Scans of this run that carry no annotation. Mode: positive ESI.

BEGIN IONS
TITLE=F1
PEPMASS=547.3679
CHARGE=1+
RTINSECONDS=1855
349.3629 11
411.2763 11
427.5196 12
455.3104 17
461.7322 16
463.1075 14
484.5511 11
487.2373 36
488.5808 41
489.3978 12
501.4374 18
505.1187 19
511.6554 12
512.5694 12
528.9590 26
529.5844 100
530.5540 56
539.0359 25
END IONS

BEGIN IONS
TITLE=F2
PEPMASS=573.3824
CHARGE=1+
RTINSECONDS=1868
131.0167 8
384.3623 12
426.3629 8
431.4068 6
441.3367 14
451.9490 7
463.4001 6
473.0357 6
488.0827 10
500.1559 6
513.4666 12
515.4928 23
517.4520 21
527.4628 9
529.5813 9
555.5083 100
556.5476 9
563.8356 8
END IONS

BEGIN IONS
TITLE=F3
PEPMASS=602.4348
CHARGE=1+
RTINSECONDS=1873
258.0031 14
323.3379 13
348.3472 13
402.9498 13
464.5548 14
515.3672 48
517.3883 26
524.4794 22
525.4515 15
529.4993 13
542.4152 24
543.3192 20
546.4050 29
555.4261 30
567.4883 14
584.6708 100
585.5914 91
593.7676 52
END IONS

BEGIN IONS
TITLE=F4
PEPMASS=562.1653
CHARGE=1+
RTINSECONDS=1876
145.9357 3
189.0918 3
270.2420 4
361.2853 100
362.2892 19
390.7683 3
403.2051 7
404.2070 24
405.2124 6
459.2714 5
460.2696 39
461.2733 15
516.3326 11
517.3284 5
562.1656 24
END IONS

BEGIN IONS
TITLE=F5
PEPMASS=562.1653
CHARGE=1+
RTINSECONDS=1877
361.2951 41
362.3563 10
460.4509 2
501.7186 5
502.5453 3
504.2180 3
515.4377 9
516.3913 73
517.3761 100
543.5905 8
544.6060 7
545.5471 3
END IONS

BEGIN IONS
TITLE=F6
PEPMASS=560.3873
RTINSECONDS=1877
347.1406 2
403.2038 48
459.2665 100
515.3286 69
END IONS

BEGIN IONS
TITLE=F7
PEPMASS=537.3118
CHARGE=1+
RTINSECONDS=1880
255.3189 6
281.0817 13
282.0614 12
339.2193 14
390.2186 8
396.2481 6
415.1345 8
452.0831 12
461.7390 6
477.3797 13
479.0441 10
504.2097 38
509.5268 7
518.5748 6
519.4943 50
520.2943 100
521.4326 8
528.3798 9
END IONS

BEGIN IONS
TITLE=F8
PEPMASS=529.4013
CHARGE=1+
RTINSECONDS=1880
211.0521 26
267.1146 21
361.1565 21
417.2191 100
473.2815 30
END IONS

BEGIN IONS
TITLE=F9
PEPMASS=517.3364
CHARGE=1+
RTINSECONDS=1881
347.1409 3
348.1450 11
349.1472 13
403.2038 9
404.2072 58
405.2101 100
460.2699 13
461.2728 51
517.3356 8
END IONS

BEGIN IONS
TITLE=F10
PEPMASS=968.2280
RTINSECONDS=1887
340.0487 16
517.3575 3
566.1172 5
594.3279 100
612.2791 50
613.4376 3
618.3698 2
808.7525 2
848.6248 2
857.5388 2
907.6963 3
910.0963 3
951.2819 6
952.8902 2
END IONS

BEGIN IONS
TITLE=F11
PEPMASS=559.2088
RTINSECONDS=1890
183.1632 10
184.1852 3
185.2133 3
340.0827 2
342.0840 7
365.3602 4
370.4419 2
459.4943 4
499.2994 7
500.8613 3
503.4748 3
515.5362 6
516.6838 3
523.5350 3
531.5229 2
532.4847 3
540.7172 10
542.1260 100
END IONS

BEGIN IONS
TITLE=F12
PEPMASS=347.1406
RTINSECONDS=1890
197.0365 14
291.0783 100
347.1408 70
END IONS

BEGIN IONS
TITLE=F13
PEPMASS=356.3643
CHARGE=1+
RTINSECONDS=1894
90.0346 7
100.1145 5
132.0110 5
243.2889 19
257.2477 4
268.8938 6
270.1934 7
279.2496 5
282.3348 5
296.3023 12
297.1616 9
298.9391 10
300.1810 22
311.3759 9
320.3847 6
324.3693 20
338.3372 100
339.2698 27
END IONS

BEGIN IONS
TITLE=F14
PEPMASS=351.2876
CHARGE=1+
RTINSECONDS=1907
81.0984 4
85.0861 4
123.1377 9
137.0453 6
151.1325 7
151.8355 4
165.1410 4
179.0135 6
183.1777 8
191.2380 5
207.2566 7
221.1552 4
266.2044 4
291.2859 8
292.3669 6
295.2990 7
333.3519 100
334.3052 5
END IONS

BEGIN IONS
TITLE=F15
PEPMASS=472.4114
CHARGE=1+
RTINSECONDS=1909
165.0090 7
223.2122 6
273.1461 6
329.2303 22
330.1113 6
345.2741 51
346.2018 100
387.2213 13
409.4242 14
412.3613 9
413.3022 7
414.3642 19
416.3243 9
417.3353 18
427.2619 20
437.4421 6
454.5271 30
455.4350 40
END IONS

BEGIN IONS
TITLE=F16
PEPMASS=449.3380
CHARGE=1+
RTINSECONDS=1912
166.1688 6
179.2037 4
255.2342 7
267.2995 5
305.3135 5
329.2516 5
337.0751 4
365.1470 5
375.3506 12
376.3667 7
389.3925 26
391.4148 14
392.3708 8
402.8425 5
408.3698 12
413.3240 9
431.3944 100
432.3567 15
END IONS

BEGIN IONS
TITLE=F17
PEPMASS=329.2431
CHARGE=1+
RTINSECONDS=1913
97.1118 4
171.0935 5
175.0533 12
177.0232 5
189.0625 5
209.1071 6
219.1800 15
229.2730 5
250.9632 37
252.9410 100
253.8053 5
255.2077 15
268.2513 11
269.1978 15
273.2335 8
285.1520 5
311.3167 21
312.2839 16
END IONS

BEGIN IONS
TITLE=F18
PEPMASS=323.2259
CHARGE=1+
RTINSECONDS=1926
111.0836 8
123.1139 9
125.1516 16
137.1469 10
139.0420 8
155.1194 18
179.1646 16
207.2346 8
221.2014 9
225.2528 16
239.2077 17
249.1815 12
263.2862 15
267.3065 8
281.2271 8
287.3064 18
296.9505 10
305.2670 100
END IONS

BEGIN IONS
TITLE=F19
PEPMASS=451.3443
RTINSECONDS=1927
183.0224 4
255.2397 4
323.2554 5
325.1943 4
366.1622 5
369.3911 7
391.4317 12
392.3433 8
393.3409 8
405.4453 8
406.3108 6
407.4428 5
408.2709 6
409.3309 6
410.3690 8
419.4438 5
433.4264 100
434.4247 12
END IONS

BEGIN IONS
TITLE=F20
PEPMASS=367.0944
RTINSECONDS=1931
95.0853 56
97.1007 68
109.1012 92
111.1164 100
123.1162 68
137.1333 77
147.1229 34
149.1327 47
158.0415 31
167.1036 44
240.2334 55
263.1866 30
268.2595 51
296.3015 50
306.8886 49
309.0392 45
331.3364 35
349.3417 58
END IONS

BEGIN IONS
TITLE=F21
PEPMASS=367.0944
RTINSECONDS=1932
123.0784 4
163.2044 6
167.0843 4
198.2418 3
226.2690 4
227.2192 4
235.2323 3
254.2751 8
268.3327 8
279.3358 3
282.2340 5
307.2817 14
309.0673 100
311.3401 6
324.3665 3
340.0614 32
349.3727 66
350.3836 9
END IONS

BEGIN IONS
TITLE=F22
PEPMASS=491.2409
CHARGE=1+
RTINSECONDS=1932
95.0852 3
142.9384 3
149.1334 2
164.9185 3
184.9884 2
206.9753 2
207.9779 3
208.9835 4
223.9783 6
224.9790 100
245.2277 2
450.8959 2
487.2080 11
489.2245 33
491.2399 56
END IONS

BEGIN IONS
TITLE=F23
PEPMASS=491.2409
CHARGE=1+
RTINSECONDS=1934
207.0533 13
274.1868 7
331.3580 6
371.3600 9
375.2786 6
392.4827 7
431.2485 34
433.4046 13
435.5038 10
446.5048 10
455.4296 10
456.4997 10
463.3102 6
472.8477 15
473.5458 100
474.4834 43
483.0387 5
489.3545 7
END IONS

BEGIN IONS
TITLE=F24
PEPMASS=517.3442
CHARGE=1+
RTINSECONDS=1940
387.3611 2
405.3640 7
443.3557 14
459.5630 2
461.3535 100
499.5293 12
500.5224 2
END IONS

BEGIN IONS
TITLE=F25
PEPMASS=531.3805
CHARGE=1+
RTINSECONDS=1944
97.8735 3
140.1045 6
164.9213 9
292.2022 100
293.2055 29
363.1653 26
389.3356 4
419.1984 98
446.3759 5
447.3569 7
448.3565 4
456.3605 8
457.3606 7
475.2610 24
512.4208 37
513.4230 22
514.7202 4
516.4019 12
END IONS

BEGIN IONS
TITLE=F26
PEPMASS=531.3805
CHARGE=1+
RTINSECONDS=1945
140.0294 3
292.2026 10
293.1843 3
414.3719 2
419.3007 8
447.3652 3
457.4349 3
471.4673 4
473.3658 4
475.2852 100
487.5653 3
503.5118 2
512.4870 15
513.4477 17
514.4478 8
516.3957 8
522.2510 3
END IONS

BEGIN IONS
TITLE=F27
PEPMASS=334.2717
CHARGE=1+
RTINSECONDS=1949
85.0759 15
109.1283 20
110.0092 12
118.9481 15
121.0882 14
122.1345 15
140.0038 10
150.1702 12
157.0380 18
164.1843 18
178.1581 46
202.2423 100
204.0529 31
208.1858 17
215.1659 14
264.2120 11
267.8792 11
275.3119 15
END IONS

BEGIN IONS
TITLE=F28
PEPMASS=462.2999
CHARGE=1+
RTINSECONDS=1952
120.9818 9
121.9777 3
137.0010 35
138.9928 14
162.0089 96
163.0042 28
178.0276 100
179.0355 56
END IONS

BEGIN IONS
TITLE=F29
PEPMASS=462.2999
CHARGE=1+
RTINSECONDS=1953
120.9428 3
136.9203 19
161.2088 3
161.9439 48
177.9512 100
178.9455 24
307.2433 3
319.2748 5
329.3152 3
399.2746 3
404.3461 6
405.3298 3
417.2423 4
426.4902 3
427.3846 7
444.4195 19
445.2546 49
453.6903 3
END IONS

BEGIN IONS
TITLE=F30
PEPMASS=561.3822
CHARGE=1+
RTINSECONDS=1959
307.3257 10
326.2641 9
361.3167 15
375.4219 9
417.4418 9
439.3198 31
474.8398 18
501.4288 34
503.4074 21
512.9069 12
515.4769 10
516.5222 40
519.0776 18
525.2701 15
542.7820 15
543.4781 100
544.2886 31
550.4481 12
END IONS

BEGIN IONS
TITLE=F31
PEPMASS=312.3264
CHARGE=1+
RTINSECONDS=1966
83.0795 4
97.1081 6
136.0037 5
137.1359 5
180.1437 5
186.1023 4
201.1662 6
214.1768 5
227.1892 6
228.1606 6
238.2525 4
252.2071 4
256.2246 10
257.2189 27
270.2665 12
294.3492 100
295.3486 5
303.7488 6
END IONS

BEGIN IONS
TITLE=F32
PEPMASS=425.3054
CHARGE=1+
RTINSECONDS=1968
211.1958 3
219.2127 4
225.2085 2
233.2187 3
281.2496 3
285.3130 4
305.2832 2
313.2911 6
323.3358 7
341.3151 30
365.3849 5
367.2846 4
368.1014 3
369.3021 100
370.2971 3
397.4760 3
407.3124 22
408.3377 16
END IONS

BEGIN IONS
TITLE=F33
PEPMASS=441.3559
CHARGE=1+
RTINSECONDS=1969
129.0393 13
257.2070 12
259.2049 10
283.1646 11
301.2142 10
310.3560 10
315.2014 40
329.3508 11
357.2611 12
367.3451 25
381.2350 23
382.2161 11
383.4193 18
385.3145 27
395.4600 13
413.3411 14
423.3474 77
424.4513 100
END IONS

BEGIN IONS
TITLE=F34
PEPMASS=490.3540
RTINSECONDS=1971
151.1243 5
287.2511 3
317.2663 3
329.3003 16
330.2993 3
405.1448 7
422.4240 4
430.0697 4
431.4089 6
432.3414 3
446.1560 2
454.7853 6
455.4337 13
472.4844 21
473.3466 100
482.3562 2
END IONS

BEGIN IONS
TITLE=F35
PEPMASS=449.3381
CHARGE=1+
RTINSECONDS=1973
123.0462 6
151.0828 6
165.1317 6
289.7775 6
291.2378 9
363.3795 5
375.4000 12
386.3152 7
389.4327 24
391.4032 9
393.3370 5
401.4631 5
403.3963 6
407.2131 10
413.4791 7
417.4660 6
431.4364 100
432.4044 11
END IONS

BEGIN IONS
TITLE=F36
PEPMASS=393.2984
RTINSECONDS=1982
113.0296 23
123.1122 8
148.9171 34
149.9467 43
151.0073 18
166.9634 12
193.1305 8
262.1595 10
263.2095 8
280.2612 25
281.1347 48
307.7855 8
319.3499 7
333.3056 12
335.3563 43
357.4051 15
375.3633 100
376.3523 60
END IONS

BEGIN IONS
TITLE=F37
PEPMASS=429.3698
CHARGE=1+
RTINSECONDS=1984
203.1535 9
209.0667 20
288.3010 9
311.3440 20
315.2522 13
318.9344 85
319.9735 9
329.3493 9
341.0021 100
342.1892 27
359.1607 13
371.0411 33
385.9073 11
387.2899 16
393.4641 10
401.9336 24
411.4647 86
412.3562 26
END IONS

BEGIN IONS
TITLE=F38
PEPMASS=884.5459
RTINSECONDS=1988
504.5021 14
527.9163 23
547.9323 21
624.6204 14
757.7053 23
773.8865 21
782.7968 15
784.0793 26
797.7256 100
798.5792 19
799.7676 20
824.5483 31
825.5724 21
840.5388 14
842.2805 22
843.3732 23
848.6989 34
866.6850 43
END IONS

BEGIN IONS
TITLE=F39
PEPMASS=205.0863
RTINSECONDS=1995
80.9836 6
105.0157 19
135.0886 48
146.9329 5
149.0611 100
159.1846 28
163.1660 19
163.9710 14
164.7973 6
171.1209 30
177.1068 15
187.0906 53
END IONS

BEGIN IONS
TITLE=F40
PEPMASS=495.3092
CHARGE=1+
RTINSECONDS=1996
95.0853 4
106.0501 4
128.9538 9
255.9379 4
322.3474 33
323.3507 100
327.0775 11
331.7117 4
340.3522 5
341.3607 27
363.2617 4
383.1397 10
421.3335 6
431.1737 4
439.2044 18
465.8422 4
495.3085 58
END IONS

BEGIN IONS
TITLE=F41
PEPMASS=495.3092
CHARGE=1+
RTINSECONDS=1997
295.1966 3
311.3090 4
329.3786 4
377.2105 3
421.5087 3
435.4116 4
437.4853 2
439.3940 15
476.3802 7
477.4684 100
478.4786 6
END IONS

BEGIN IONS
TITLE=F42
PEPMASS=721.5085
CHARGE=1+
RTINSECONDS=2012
153.1724 18
184.1036 95
185.1092 21
520.5784 19
589.6935 19
597.6284 44
603.6774 28
606.1605 33
606.8875 41
661.4893 100
662.5687 27
663.7425 93
675.5853 18
678.2128 28
679.8693 21
702.9752 60
703.7653 85
704.6080 47
END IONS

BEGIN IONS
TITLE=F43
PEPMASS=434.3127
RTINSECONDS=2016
287.1606 16
308.3407 24
312.1702 22
321.0010 13
322.8932 63
323.9402 17
368.4160 27
371.1393 19
374.2909 26
375.2771 26
376.4130 67
378.2530 21
390.9067 18
393.1303 27
398.3717 15
416.3536 100
417.3494 95
425.4558 13
END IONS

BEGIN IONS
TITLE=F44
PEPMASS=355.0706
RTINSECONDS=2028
103.0040 7
137.1051 9
176.1458 10
199.1440 10
208.2036 7
243.2279 8
255.1761 8
267.0223 100
269.0577 11
285.0706 47
295.0653 9
297.2053 9
299.3336 46
312.2845 17
326.3787 28
327.3235 51
337.3648 87
338.3496 7
END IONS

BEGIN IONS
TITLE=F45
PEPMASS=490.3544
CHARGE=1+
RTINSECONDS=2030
151.1205 4
194.9441 3
262.2480 2
295.2351 3
329.2922 14
377.2811 3
378.6916 5
405.3974 4
412.4615 2
430.2140 5
431.6875 4
433.1246 2
445.4539 3
455.3993 17
472.4305 22
473.3626 100
474.2864 3
481.3610 3
END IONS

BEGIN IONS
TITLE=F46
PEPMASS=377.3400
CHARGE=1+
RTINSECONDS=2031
95.0854 24
97.1022 18
107.0866 24
109.0374 20
121.1009 25
123.1171 37
128.1505 18
128.9538 49
175.0981 17
177.0761 17
180.0209 18
201.2033 18
206.1087 19
294.1906 26
300.1339 20
302.1893 22
303.1908 33
377.3377 100
END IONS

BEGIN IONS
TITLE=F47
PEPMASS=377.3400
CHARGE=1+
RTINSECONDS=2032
137.0253 11
165.1401 9
193.2476 7
195.1905 9
247.2529 9
261.0488 7
267.2164 9
279.2464 11
292.1323 17
293.1685 5
307.3704 6
315.2281 12
317.0774 8
319.3518 7
333.4030 5
334.1488 8
341.3611 15
359.3788 100
END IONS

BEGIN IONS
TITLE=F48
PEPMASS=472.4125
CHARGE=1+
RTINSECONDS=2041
177.0385 10
248.2205 12
263.2709 7
285.1094 7
387.1891 23
393.4281 13
395.3849 9
409.4363 12
414.3815 19
415.3924 17
416.4429 24
417.3582 91
427.5232 11
437.4734 21
438.3175 9
440.4193 11
454.5149 45
455.4185 100
END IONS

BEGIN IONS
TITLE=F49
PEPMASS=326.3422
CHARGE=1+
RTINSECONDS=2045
69.0995 7
70.0800 3
88.0727 8
137.0581 2
175.0502 2
221.1628 3
251.0277 28
256.2216 2
257.3239 4
258.3200 12
266.0652 5
267.1355 9
268.2937 3
291.1772 4
298.2427 5
308.2221 25
309.1998 5
326.3449 100
END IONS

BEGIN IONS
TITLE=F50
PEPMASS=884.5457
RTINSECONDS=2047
227.2336 26
391.8231 23
479.4249 21
499.1624 25
538.3336 21
545.2076 25
554.3383 22
602.4980 20
784.3863 30
789.9420 47
797.6225 40
799.8039 43
821.8223 27
825.0940 56
825.7165 33
862.6931 21
866.3638 100
867.3641 64
END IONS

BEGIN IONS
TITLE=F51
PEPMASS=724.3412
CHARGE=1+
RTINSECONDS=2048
281.3110 35
364.3443 68
522.6708 47
593.8821 32
599.6557 100
600.5199 45
625.6483 98
636.5092 32
639.3793 48
649.4005 44
650.4939 34
664.5101 36
666.7244 92
697.8197 31
705.7553 42
706.7109 87
707.5759 50
712.9146 30
END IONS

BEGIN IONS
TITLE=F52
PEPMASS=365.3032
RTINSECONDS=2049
85.0714 42
109.0854 53
123.1066 47
139.1096 36
165.0512 44
181.1944 45
211.2136 46
219.1440 46
235.2525 100
267.2733 57
282.1820 58
289.3022 56
305.3797 64
307.3160 83
321.3546 38
324.2759 46
330.3448 42
348.3860 48
END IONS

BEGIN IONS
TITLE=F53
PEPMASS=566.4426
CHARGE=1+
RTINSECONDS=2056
184.0785 4
307.0370 3
312.1656 3
369.3932 100
409.3914 3
449.4802 5
476.3788 3
481.2125 6
482.4986 3
493.3642 4
503.8708 4
506.4611 5
507.4091 6
524.5766 4
531.5878 7
548.5702 40
549.6609 13
561.4886 3
END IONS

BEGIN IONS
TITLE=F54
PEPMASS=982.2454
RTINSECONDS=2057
340.0435 16
580.3843 5
607.2524 3
608.2982 100
626.3572 59
763.6154 3
924.6160 2
964.3065 8
965.2099 6
END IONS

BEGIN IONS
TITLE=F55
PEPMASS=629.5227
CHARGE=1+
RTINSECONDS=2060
363.2746 2
431.3374 18
444.3457 1
461.3352 3
475.4005 8
487.4004 3
500.4048 1
517.3981 34
543.4623 8
556.4722 1
557.4786 1
614.4990 2
629.5236 100
END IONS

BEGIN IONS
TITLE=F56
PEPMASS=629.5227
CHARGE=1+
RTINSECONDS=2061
364.4206 3
431.3820 22
461.4151 6
475.4809 7
476.4952 2
487.4879 8
517.4836 100
518.4800 6
543.5643 16
571.4776 2
END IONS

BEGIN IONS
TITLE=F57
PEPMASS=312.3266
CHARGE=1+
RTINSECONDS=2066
84.0631 6
97.0835 7
123.0559 8
178.1690 7
225.1742 15
240.1602 7
241.1587 6
253.0013 19
254.1428 12
256.2190 9
257.0824 6
269.2205 13
270.1346 13
277.1868 7
279.3012 7
294.2905 100
295.2954 29
296.2054 11
END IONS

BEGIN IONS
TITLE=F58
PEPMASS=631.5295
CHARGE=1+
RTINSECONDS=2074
363.2720 1
364.2807 1
431.3362 3
432.3402 8
433.3435 4
462.3350 1
475.4005 3
476.4037 9
477.4056 4
489.4077 1
517.3983 2
518.4011 13
519.4040 13
544.4652 3
545.4680 4
558.4844 1
616.5060 1
631.5304 100
END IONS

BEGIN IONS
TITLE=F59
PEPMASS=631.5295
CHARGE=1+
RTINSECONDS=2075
365.3671 4
431.3428 11
432.4196 23
433.4087 17
462.4132 5
463.4545 4
475.5037 5
476.4979 14
477.5355 8
488.4687 7
489.5493 8
517.5042 18
518.4883 96
519.4788 100
544.5068 13
545.5477 16
601.6475 3
613.6627 4
END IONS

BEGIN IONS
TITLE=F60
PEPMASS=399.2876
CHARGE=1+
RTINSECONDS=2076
187.1322 2
199.0658 14
255.1814 20
269.2195 6
273.1988 3
299.1193 100
300.2249 3
315.2046 4
325.3087 3
339.1176 14
353.3757 6
355.2690 7
357.2828 3
363.3894 6
367.2724 3
381.3998 40
382.3881 8
391.0111 4
END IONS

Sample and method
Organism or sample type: Homo sapiens
MS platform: LTQ Orbitrap Velos
Time: 24 h
Method: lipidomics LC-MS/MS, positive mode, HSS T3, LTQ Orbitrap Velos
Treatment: icMERS-CoV infection
Material: primary lung fibroblasts
Study: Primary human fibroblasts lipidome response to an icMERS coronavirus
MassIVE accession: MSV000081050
